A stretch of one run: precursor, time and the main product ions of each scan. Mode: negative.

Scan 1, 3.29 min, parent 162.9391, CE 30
mzs = [61.987, 116.920]
intensities = [10000, 984]

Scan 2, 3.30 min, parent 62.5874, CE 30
mzs = [61.987, 62.984, 62.991]
intensities = [10000, 261, 81]

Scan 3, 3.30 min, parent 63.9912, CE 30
mzs = [63.991]
intensities = [10000]

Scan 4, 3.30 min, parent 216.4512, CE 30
mzs = [124.890, 174.013, 188.895, 213.169]
intensities = [6543, 1703, 10000, 2168]

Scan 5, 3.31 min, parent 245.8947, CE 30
mzs = [61.987, 199.901, 245.895]
intensities = [10000, 4077, 4309]

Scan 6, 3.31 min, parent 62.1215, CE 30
mzs = [61.987]
intensities = [10000]

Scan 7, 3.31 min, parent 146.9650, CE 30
mzs = [61.987]
intensities = [10000]

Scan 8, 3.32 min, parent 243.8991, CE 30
mzs = [61.987, 197.906, 243.899]
intensities = [10000, 4341, 4290]

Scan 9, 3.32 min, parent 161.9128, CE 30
mzs = [61.987, 115.920, 161.913]
intensities = [504, 10000, 2812]

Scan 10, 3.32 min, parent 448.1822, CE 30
mzs = [61.987]
intensities = [10000]

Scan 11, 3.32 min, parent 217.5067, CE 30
mzs = [71.013, 88.039, 146.081]
intensities = [981, 10000, 4766]

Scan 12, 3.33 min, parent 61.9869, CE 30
mzs = [61.987]
intensities = [10000]

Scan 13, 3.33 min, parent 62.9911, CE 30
mzs = [62.984, 62.991]
intensities = [10000, 3159]

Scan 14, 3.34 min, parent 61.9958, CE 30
mzs = [61.987]
intensities = [10000]

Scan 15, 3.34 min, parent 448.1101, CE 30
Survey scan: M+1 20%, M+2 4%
mzs = [61.987]
intensities = [10000]

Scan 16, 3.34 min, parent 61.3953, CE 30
mzs = [61.392, 61.396, 61.578, 61.590, 61.851, 61.855]
intensities = [2681, 8750, 3284, 1467, 10000, 6514]

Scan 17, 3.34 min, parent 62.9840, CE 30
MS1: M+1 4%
mzs = [62.984, 62.991]
intensities = [10000, 3140]

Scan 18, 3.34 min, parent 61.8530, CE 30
mzs = [61.987]
intensities = [10000]

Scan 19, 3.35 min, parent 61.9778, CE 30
mzs = [61.987]
intensities = [10000]

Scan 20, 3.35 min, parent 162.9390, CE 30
mzs = [61.987, 116.920]
intensities = [10000, 1041]

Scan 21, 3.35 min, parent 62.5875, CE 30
mzs = [61.987, 62.984, 62.991]
intensities = [10000, 278, 83]

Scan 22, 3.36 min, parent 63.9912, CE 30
mzs = [63.991]
intensities = [10000]

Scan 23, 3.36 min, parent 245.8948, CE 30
mzs = [61.987, 199.901, 245.895]
intensities = [10000, 3740, 3567]

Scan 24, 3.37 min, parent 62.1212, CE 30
mzs = [61.987]
intensities = [10000]

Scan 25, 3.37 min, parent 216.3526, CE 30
mzs = [54.632, 56.262, 75.976, 85.456, 124.891, 188.895]
intensities = [4417, 4336, 4443, 4546, 5869, 10000]

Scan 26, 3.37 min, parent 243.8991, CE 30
mzs = [61.987, 197.906, 243.899]
intensities = [10000, 4219, 4749]

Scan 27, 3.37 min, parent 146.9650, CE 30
mzs = [61.987]
intensities = [10000]

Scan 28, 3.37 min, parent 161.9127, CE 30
mzs = [61.987, 115.920, 161.913]
intensities = [466, 10000, 2861]

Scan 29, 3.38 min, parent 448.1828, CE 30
mzs = [61.987]
intensities = [10000]

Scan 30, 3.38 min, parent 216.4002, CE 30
mzs = [61.987, 124.890, 188.894, 193.947]
intensities = [3577, 9595, 10000, 2583]

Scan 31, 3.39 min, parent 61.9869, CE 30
mzs = [61.987]
intensities = [10000]

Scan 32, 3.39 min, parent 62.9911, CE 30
mzs = [62.984, 62.991]
intensities = [10000, 3040]

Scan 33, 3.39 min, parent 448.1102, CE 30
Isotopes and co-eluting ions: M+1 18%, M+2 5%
mzs = [61.987]
intensities = [10000]

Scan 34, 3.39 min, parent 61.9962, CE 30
mzs = [61.987]
intensities = [10000]

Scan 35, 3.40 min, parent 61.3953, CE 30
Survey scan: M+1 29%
mzs = [61.395, 61.578, 61.723]
intensities = [10000, 2197, 1233]

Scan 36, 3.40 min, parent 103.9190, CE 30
mzs = [103.919]
intensities = [10000]

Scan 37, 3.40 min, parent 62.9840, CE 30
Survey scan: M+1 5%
mzs = [62.984, 62.991]
intensities = [10000, 3196]

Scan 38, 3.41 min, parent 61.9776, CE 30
mzs = [61.987]
intensities = [10000]

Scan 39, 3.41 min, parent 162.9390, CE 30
mzs = [61.987, 116.920]
intensities = [10000, 967]

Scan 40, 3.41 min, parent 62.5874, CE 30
mzs = [61.987, 62.984, 62.991]
intensities = [10000, 262, 84]

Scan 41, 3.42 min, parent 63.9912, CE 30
mzs = [63.991]
intensities = [10000]

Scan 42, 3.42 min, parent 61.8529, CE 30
mzs = [61.987]
intensities = [10000]

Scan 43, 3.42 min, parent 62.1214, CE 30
mzs = [61.987]
intensities = [10000]

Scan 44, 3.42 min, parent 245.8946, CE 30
mzs = [61.987, 199.901, 245.895]
intensities = [10000, 4309, 4241]

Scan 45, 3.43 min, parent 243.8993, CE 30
mzs = [61.987, 197.906, 243.899]
intensities = [10000, 4399, 4043]

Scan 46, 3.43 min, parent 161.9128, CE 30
mzs = [61.987, 115.920, 161.913]
intensities = [450, 10000, 2654]

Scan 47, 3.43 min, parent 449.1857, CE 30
mzs = [61.987]
intensities = [10000]

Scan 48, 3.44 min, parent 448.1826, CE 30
mzs = [61.987]
intensities = [10000]

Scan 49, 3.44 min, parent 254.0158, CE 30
mzs = [61.987, 161.913]
intensities = [10000, 766]

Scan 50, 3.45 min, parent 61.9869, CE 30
mzs = [61.987]
intensities = [10000]

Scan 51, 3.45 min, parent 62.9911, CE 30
mzs = [62.984, 62.991]
intensities = [10000, 3022]

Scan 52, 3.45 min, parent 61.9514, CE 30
mzs = [61.987]
intensities = [10000]

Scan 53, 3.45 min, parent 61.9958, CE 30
mzs = [61.987]
intensities = [10000]

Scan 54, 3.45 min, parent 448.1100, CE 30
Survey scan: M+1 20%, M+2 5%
mzs = [61.987]
intensities = [10000]

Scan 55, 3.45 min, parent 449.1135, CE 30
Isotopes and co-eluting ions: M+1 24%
mzs = [61.987]
intensities = [10000]

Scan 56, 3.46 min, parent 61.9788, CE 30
mzs = [61.987]
intensities = [10000]

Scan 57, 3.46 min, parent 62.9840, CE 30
mzs = [62.984, 62.991]
intensities = [10000, 3052]

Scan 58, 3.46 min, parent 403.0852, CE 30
mzs = [61.987]
intensities = [10000]

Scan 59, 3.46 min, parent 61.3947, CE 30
mzs = [61.396, 61.580, 61.853]
intensities = [7979, 1918, 10000]

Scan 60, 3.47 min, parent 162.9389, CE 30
mzs = [61.987, 116.920]
intensities = [10000, 987]

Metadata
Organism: Arabidopsis thaliana
Mass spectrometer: Thermo Q Exactive HF hybrid Orbitrap
Run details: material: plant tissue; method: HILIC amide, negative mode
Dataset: Arabidopsis Nit1 knockout metabolomics
